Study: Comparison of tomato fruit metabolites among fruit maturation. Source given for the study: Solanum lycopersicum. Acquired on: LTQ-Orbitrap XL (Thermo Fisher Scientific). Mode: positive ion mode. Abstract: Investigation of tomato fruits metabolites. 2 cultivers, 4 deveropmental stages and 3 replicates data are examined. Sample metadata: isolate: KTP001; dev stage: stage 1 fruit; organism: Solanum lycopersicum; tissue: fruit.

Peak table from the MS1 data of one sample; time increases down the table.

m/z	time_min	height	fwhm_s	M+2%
1092.987	31.44	1.8e5	9	-
611.287	31.44	1.2e5	42	-
199.276	31.44	8.2e4	23	-
1092.736	31.44	7.2e4	9	-
818.413	31.44	6.4e4	15	-
577.934	31.44	3.8e4	25	-
327.090	31.47	6.9e4	19	-
578.085	31.47	4.8e4	27	-
199.278	31.50	9.5e4	30	-
327.087	31.50	5.9e4	46	-
578.193	31.50	3.7e4	13	-
577.993	31.50	3.6e4	19	-
195.085	31.50	3.6e4	30	-
540.613	31.53	3.4e4	15	-
577.921	31.53	3.4e4	17	-
103.095	31.56	1.0e5	1142	-
577.785	31.59	3.7e4	45	-
818.914	31.69	5.0e4	28	-
235.175	31.72	5.9e4	34	-
125.986	31.81	1.1e5	450	-
132.102	31.81	7.5e4	218	-
577.796	31.81	3.6e4	30	-
327.080	31.84	6.4e4	19	-
113.060	31.87	5.6e4	39	-
199.273	31.91	7.6e4	19	-
578.026	31.91	5.7e4	13	-
577.987	31.91	3.7e4	17	-
289.237	32.00	3.7e4	21	-
283.154	32.03	4.0e4	30	-
577.840	32.06	3.3e4	17	-
327.092	32.09	6.1e4	19	-
199.267	32.09	3.6e4	15	-
327.099	32.16	4.7e4	24	-
408.259	32.16	3.4e4	17	-
327.095	32.19	4.5e4	15	-
578.195	32.19	3.8e4	13	-
578.109	32.22	4.3e4	15	-
199.270	32.28	6.6e4	21	-
578.207	32.28	4.8e4	9	-
578.175	32.28	3.9e4	28	-
578.233	32.31	3.4e4	15	-
578.317	32.35	4.4e4	15	-
127.039	32.38	2.0e5	637	-
235.184	32.38	9.8e4	34	-
199.267	32.38	7.0e4	11	-
420.259	32.38	3.5e4	47	-
578.087	32.38	3.5e4	17	-
578.118	32.41	3.9e4	21	-
578.010	32.44	3.7e4	13	-
577.976	32.47	3.6e4	10	-
577.881	32.50	3.6e4	11	-
346.222	32.53	7.7e4	40	-
304.175	32.53	4.0e4	71	-
577.788	32.53	3.9e4	26	-
360.238	32.53	3.6e4	131	-
304.212	32.53	3.6e4	11	-
327.071	32.57	6.7e4	8	-
199.274	32.57	6.1e4	19	-
235.176	32.57	6.0e4	15	-
578.094	32.57	3.5e4	32	-
327.084	32.66	4.6e4	11	-
577.667	32.66	4.1e4	15	-
235.186	32.66	3.8e4	39	-
577.905	32.75	3.8e4	11	-
577.851	32.75	3.5e4	20	-
327.063	32.81	5.9e4	15	-
273.254	32.84	1.1e5	35	-
199.278	32.84	5.2e4	9	-
577.921	32.84	3.7e4	43	-
175.148	32.90	5.2e4	35	-
327.071	32.93	7.1e4	16	-
199.274	32.93	7.1e4	37	-
235.176	32.93	6.4e4	24	-
578.292	32.93	4.2e4	13	-
211.169	32.96	4.4e4	26	-
193.159	32.96	4.3e4	29	-
260.222	33.02	3.9e4	11	-
225.196	33.05	5.8e4	17	-
327.083	33.05	4.9e4	17	-
327.095	33.08	4.9e4	11	-
327.087	33.30	6.0e4	9	-
199.269	33.40	6.6e4	17	-
577.949	33.40	4.4e4	13	-
577.900	33.43	3.3e4	57	-
110.020	33.49	3.3e4	63	-
577.927	33.62	3.3e4	17	-
327.097	33.65	4.2e4	30	-
327.103	33.75	6.3e4	23	-
577.373	33.75	5.8e4	15	-
312.998	33.78	3.3e4	124	-
578.003	33.81	4.4e4	15	-
578.102	33.81	3.9e4	11	-
578.069	33.81	3.4e4	7	-
327.087	33.84	4.7e4	15	-
578.056	33.90	4.3e4	17	-
327.082	33.94	6.5e4	15	-
267.159	33.94	5.0e4	220	-
577.811	33.94	3.9e4	11	-
577.725	34.00	3.8e4	13	-
128.071	34.03	8.8e4	40	-
235.177	34.03	7.9e4	11	-
199.270	34.03	6.4e4	17	-
199.273	34.15	4.7e4	9	-
235.186	34.19	5.8e4	11	-
235.176	34.22	7.3e4	19	-
578.057	34.22	4.2e4	11	-
577.981	34.22	4.2e4	19	-
108.044	34.22	3.8e4	20	-
102.090	34.22	3.6e4	8	-
235.184	34.31	7.5e4	23	-
199.269	34.43	6.9e4	9	-
327.106	34.43	5.6e4	12	-
578.024	34.43	4.5e4	8	-
253.091	34.43	3.3e4	19	-
327.116	34.46	5.1e4	22	-
190.045	34.46	3.7e4	32	-
190.055	34.46	3.7e4	12	-
190.057	34.46	3.7e4	30	-
327.098	34.48	5.3e4	7	-
610.304	34.48	3.5e4	15	-
578.090	34.48	3.4e4	25	-
190.060	34.51	3.6e4	30	-
199.266	34.54	6.4e4	21	-
578.151	34.54	3.8e4	32	-
190.065	34.54	3.7e4	66	-
190.053	34.54	3.6e4	52	-
577.982	34.57	5.1e4	12	-
199.263	34.57	3.9e4	19	-
190.067	34.57	3.7e4	35	-
199.180	34.60	8.2e4	932	-
577.824	34.65	4.0e4	12	-
578.102	34.71	3.5e4	48	-
327.110	34.84	4.2e4	20	-
578.046	34.84	3.9e4	22	-
577.988	34.84	3.8e4	11	-
235.175	34.90	6.7e4	17	-
392.228	34.93	3.8e4	35	-
327.113	34.96	4.6e4	21	-
578.127	34.99	4.0e4	13	-
199.266	35.02	6.7e4	24	-
577.975	35.15	3.3e4	11	-
199.267	35.21	6.2e4	21	-
578.080	35.25	3.8e4	17	-
577.845	35.37	4.1e4	9	-
578.283	35.43	3.5e4	28	-
327.102	35.50	5.3e4	22	-
472.246	35.50	3.3e4	88	-
409.162	35.53	4.0e4	11	-
105.070	35.56	9.2e4	19	-
199.270	35.56	7.6e4	15	-
474.249	35.56	6.8e4	19	-
418.222	35.56	3.7e4	22	-
762.211	35.59	9.2e4	17	88
327.106	35.59	4.5e4	24	-
281.102	35.59	4.4e4	13	-
578.007	35.59	4.0e4	26	-
190.056	35.59	3.3e4	113	-
190.074	35.59	3.3e4	51	-
200.237	35.74	3.9e4	19	-
327.111	35.78	5.3e4	35	-
578.078	35.78	3.5e4	15	-
578.244	35.78	3.4e4	11	-
578.139	35.84	3.6e4	41	-
199.272	35.87	6.6e4	26	-
577.861	35.96	3.3e4	34	-
199.275	35.99	5.6e4	11	-
235.184	36.09	7.0e4	28	-
577.759	36.09	4.3e4	17	-
235.176	36.12	6.5e4	15	-
583.255	36.12	3.9e4	11	-
255.195	36.12	3.7e4	36	-
378.044	36.12	3.3e4	56	-
578.168	36.15	3.4e4	25	-
327.117	36.21	5.6e4	40	-
199.272	36.25	7.3e4	15	-
235.172	36.25	3.3e4	19	-
578.007	36.40	3.6e4	25	-
199.274	36.43	6.1e4	17	-
288.253	36.47	4.2e4	23	-
577.693	36.66	4.1e4	9	-
577.836	36.66	3.5e4	15	-
327.124	36.69	5.7e4	25	-
199.272	36.72	5.7e4	8	-
577.649	36.75	4.5e4	9	-
577.670	36.78	4.4e4	21	-
235.176	36.81	6.0e4	25	-
199.267	36.84	6.3e4	30	-
536.268	36.84	4.9e4	17	-
235.184	36.88	8.5e4	53	-
235.175	36.88	5.3e4	30	-
199.269	36.91	6.2e4	34	-
577.632	36.91	3.3e4	19	-
577.739	36.94	3.3e4	8	-
327.113	37.13	4.7e4	9	-
578.080	37.16	3.6e4	9	-
327.127	37.16	3.4e4	15	-
158.003	37.19	2.9e5	1009	-
167.013	37.19	6.0e4	396	-
195.085	37.19	3.8e4	51	-
578.017	37.19	3.6e4	9	-
583.255	37.25	4.4e4	13	-
577.615	37.38	3.9e4	17	-
577.794	37.41	3.9e4	32	-
199.272	37.44	6.8e4	11	-
577.681	37.44	4.2e4	21	-
577.752	37.44	3.4e4	19	-
327.116	37.47	5.3e4	40	-
577.809	37.47	3.6e4	42	-
230.248	37.50	5.4e4	11	-
577.943	37.57	3.9e4	11	-
577.875	37.57	3.8e4	23	-
199.270	37.66	6.0e4	17	-
199.271	37.82	6.4e4	15	-
327.110	37.82	6.0e4	36	-
578.036	37.82	3.4e4	13	-
316.285	37.85	4.4e4	15	-
577.854	37.95	4.0e4	9	-
235.176	37.98	6.2e4	49	-
327.104	37.98	5.5e4	19	-
583.255	38.11	3.5e4	15	-
235.184	38.14	6.1e4	43	-
199.273	38.26	6.6e4	30	-
577.877	38.26	4.4e4	28	-
577.863	38.26	4.0e4	13	-
235.176	38.36	6.4e4	34	-
327.126	38.39	5.7e4	9	-
577.643	38.39	3.6e4	15	-
110.020	38.42	4.3e4	22	-
199.276	38.48	5.9e4	11	-
327.115	38.54	5.0e4	20	-
577.811	38.57	3.3e4	20	-
169.086	38.60	9.4e4	1676	-
577.735	38.63	3.6e4	13	-
235.184	38.72	9.3e4	25	-
257.138	38.72	4.1e4	31	-
199.275	38.79	5.5e4	8	-
235.170	38.85	3.7e4	30	-
199.273	38.88	6.1e4	19	-
235.174	38.91	5.2e4	17	-
252.232	38.91	3.5e4	15	-
448.290	38.91	3.3e4	13	-
327.128	38.98	5.9e4	13	-
577.986	38.98	4.2e4	13	-
577.900	38.98	3.6e4	15	-
577.963	39.04	3.8e4	32	-
578.096	39.07	3.8e4	23	-
578.116	39.07	3.7e4	21	-
578.088	39.07	3.5e4	9	-
577.937	39.19	4.6e4	11	-
327.090	39.23	5.0e4	13	-
578.044	39.32	3.9e4	26	-
130.008	39.35	4.7e4	401	-
118.086	39.38	4.7e4	30	-
578.009	39.38	4.0e4	15	-
327.119	39.45	4.7e4	7	-
201.008	39.48	4.3e4	279	-
578.232	39.48	3.4e4	13	-
199.273	39.51	8.4e4	38	-
235.175	39.51	5.4e4	26	-
578.254	39.51	3.3e4	8	-
227.201	39.54	6.4e4	24	-
235.176	39.60	8.5e4	40	-
235.185	39.60	7.6e4	49	-
577.970	39.63	3.3e4	9	-
578.017	39.67	4.3e4	17	-
327.115	39.70	5.7e4	15	-
309.988	39.70	3.3e4	23	-
199.276	39.76	6.1e4	11	-
327.120	39.76	5.3e4	11	-
177.034	39.76	3.5e4	34	-
327.110	39.85	5.2e4	8	-
578.139	39.85	4.0e4	55	-
578.011	39.85	3.4e4	13	-
213.149	39.92	1.9e5	23	-
181.122	39.92	1.4e5	23	-
235.176	39.95	5.3e4	10	-
199.274	39.98	6.2e4	17	-
577.999	40.01	3.9e4	17	-
578.062	40.01	3.9e4	38	-
199.275	40.17	8.8e4	17	-
577.905	40.17	6.0e4	22	-
327.108	40.29	5.2e4	18	-
460.269	40.32	2.0e5	18	-
415.211	40.35	1.6e5	18	-
432.238	40.35	9.0e4	16	-
235.188	40.35	3.7e4	26	-
578.196	40.41	3.4e4	16	-
131.053	40.44	3.7e4	20	-
491.300	40.47	1.6e5	14	-
578.092	40.50	5.0e4	15	-
327.122	40.53	6.8e4	14	-
577.836	40.53	3.5e4	9	-
577.984	40.53	3.3e4	15	-
199.276	40.56	7.5e4	26	-
327.112	40.56	7.1e4	20	-
235.176	40.56	5.3e4	24	-
577.847	40.59	3.3e4	15	-
268.227	40.62	7.1e4	20	-
577.947	40.65	3.7e4	29	-
106.086	40.71	4.2e4	20	-
578.000	40.71	3.5e4	40	-
256.227	40.74	3.5e4	41	-
577.743	40.77	4.5e4	9	-
577.818	40.77	4.3e4	22	-
577.780	40.77	3.6e4	13	-
327.116	40.80	5.2e4	13	-
199.276	40.90	5.6e4	13	-
578.169	40.93	3.3e4	13	-
327.098	40.99	5.0e4	13	-
578.162	40.99	4.1e4	22	-
578.068	40.99	3.5e4	36	-
199.278	41.05	6.5e4	36	-
235.176	41.05	5.5e4	17	-
235.184	41.09	8.1e4	55	-
327.094	41.09	5.3e4	17	-
577.966	41.09	3.6e4	70	-
327.104	41.15	4.4e4	26	-
578.041	41.24	4.7e4	9	-
327.110	41.24	4.1e4	9	-
578.107	41.24	3.3e4	8	-
268.227	41.34	3.8e4	19	-
199.279	41.40	6.6e4	15	-
348.202	41.40	4.7e4	15	-
327.120	41.43	4.4e4	17	-
578.142	41.43	4.1e4	19	-
327.115	41.46	4.6e4	11	-
199.280	41.49	6.9e4	15	-
327.136	41.52	4.8e4	11	-
235.185	41.59	6.8e4	9	-
578.261	41.62	3.5e4	15	-
578.193	41.62	3.3e4	17	-
327.128	41.65	4.2e4	19	-
199.282	41.71	6.7e4	11	-
327.135	41.74	5.6e4	9	-
137.096	41.74	4.9e4	126	-
577.940	41.74	3.9e4	11	-
235.175	41.81	8.2e4	28	-
235.185	41.84	7.3e4	28	-
327.130	41.84	6.0e4	19	-
577.902	41.84	4.2e4	15	-
199.283	41.87	6.5e4	11	-
578.006	41.90	3.4e4	51	-
577.991	41.90	3.3e4	13	-
199.285	41.99	6.5e4	15	-
235.190	42.03	4.0e4	15	-
578.086	42.12	3.7e4	13	-
818.412	42.18	3.3e4	30	-
327.142	42.28	6.4e4	9	-
327.114	42.40	6.1e4	11	-
578.120	42.40	4.0e4	21	-
199.286	42.43	7.2e4	28	-
577.924	42.53	4.7e4	10	-
115.075	42.56	5.6e4	47	-
616.177	42.56	5.0e4	28	-
577.839	42.56	3.7e4	11	-
518.324	42.59	6.9e4	13	-
327.123	42.62	5.6e4	11	-
578.147	42.62	4.6e4	15	-
223.064	42.62	3.8e4	15	-
199.282	42.69	5.9e4	8	-
235.176	42.75	7.5e4	34	-
529.277	42.75	3.8e4	25	-
577.951	42.78	3.4e4	30	-
327.134	42.81	6.8e4	34	-
524.322	42.84	1.0e5	27	-
577.793	42.84	3.4e4	15	-
327.123	42.88	5.2e4	23	-
578.147	42.88	4.6e4	15	-
578.009	42.91	3.5e4	11	-
578.027	42.97	4.8e4	23	-
327.127	42.97	4.6e4	10	-
578.046	42.97	3.6e4	13	-
199.288	43.10	6.7e4	25	-
327.129	43.16	6.3e4	13	-
578.055	43.16	4.1e4	9	-
235.184	43.22	8.4e4	62	-
578.199	43.22	3.3e4	19	-
302.305	43.25	6.0e4	13	-
327.142	43.25	3.6e4	11	-
577.987	43.32	3.5e4	15	-
199.290	43.41	6.3e4	13	-
577.942	43.44	3.9e4	19	-
578.063	43.44	3.7e4	36	-
577.976	43.44	3.7e4	11	-
171.149	43.48	2.9e5	853	-
327.125	43.48	4.9e4	21	-
518.324	43.48	4.6e4	10	-
577.869	43.54	4.1e4	13	-
577.886	43.57	3.9e4	13	-
147.031	43.63	7.5e4	3076	-
578.147	43.70	3.6e4	19	-
235.186	43.79	6.6e4	9	-
327.116	43.79	5.0e4	13	-
577.920	43.85	3.5e4	21	-
327.105	43.88	4.1e4	17	-
577.816	43.92	3.3e4	17	-
577.978	43.95	3.4e4	17	-
199.290	44.01	6.4e4	30	-
577.848	44.01	3.5e4	8	-
171.102	44.04	5.1e4	128	-
